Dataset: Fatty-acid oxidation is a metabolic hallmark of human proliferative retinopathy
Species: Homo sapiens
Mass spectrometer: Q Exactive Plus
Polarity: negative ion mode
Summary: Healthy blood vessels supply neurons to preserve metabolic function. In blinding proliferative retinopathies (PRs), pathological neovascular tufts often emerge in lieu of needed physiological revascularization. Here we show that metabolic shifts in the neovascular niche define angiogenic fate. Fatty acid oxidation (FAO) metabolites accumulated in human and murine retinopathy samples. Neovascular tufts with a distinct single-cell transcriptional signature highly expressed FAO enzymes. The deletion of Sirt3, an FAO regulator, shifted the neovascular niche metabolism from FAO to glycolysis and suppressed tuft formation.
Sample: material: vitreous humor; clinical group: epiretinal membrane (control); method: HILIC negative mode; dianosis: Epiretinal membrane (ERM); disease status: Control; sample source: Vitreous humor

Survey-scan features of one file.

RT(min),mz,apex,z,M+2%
8.33,76.970,1.9e6,-,-
8.34,76.970,2.0e6,-,-
8.37,253.021,2.1e6,-,-
8.40,76.970,2.1e6,-,-
8.40,94.981,9.1e6,-,-
8.42,94.981,9.1e6,-,-
8.42,155.002,3.0e6,-,-
8.45,76.970,2.1e6,-,-
8.46,155.002,2.7e6,-,-
8.47,305.069,2.8e6,-,-
8.51,94.981,9.0e6,-,-
8.51,155.002,3.2e6,-,-
8.51,76.970,2.1e6,-,-
8.53,94.981,9.1e6,-,-
8.53,76.970,2.2e6,-,-
8.57,94.981,9.5e6,-,-
8.58,76.970,2.2e6,-,-
8.58,94.981,9.9e6,-,-
8.60,76.970,2.1e6,-,-
8.62,174.947,2.0e6,-,-
8.63,94.981,9.7e6,-,-
8.63,76.970,2.2e6,-,-
8.63,78.959,2.0e6,-,-
8.64,96.970,5.9e6,-,-
8.66,94.981,9.2e6,-,-
8.68,76.970,2.0e6,-,-
8.69,94.981,9.5e6,-,-
8.73,94.981,9.5e6,-,-
8.73,155.002,3.3e6,-,-
8.78,76.970,2.2e6,-,-
8.79,94.981,9.3e6,-,-
8.82,76.970,2.2e6,-,-
8.83,217.003,3.2e6,1,-
8.84,94.981,9.9e6,-,-
8.88,94.981,9.5e6,-,-
8.89,76.970,2.3e6,-,-
8.90,94.981,9.3e6,-,-
8.97,94.981,8.6e6,-,-
9.00,76.970,2.1e6,-,-
9.03,76.970,2.1e6,-,-
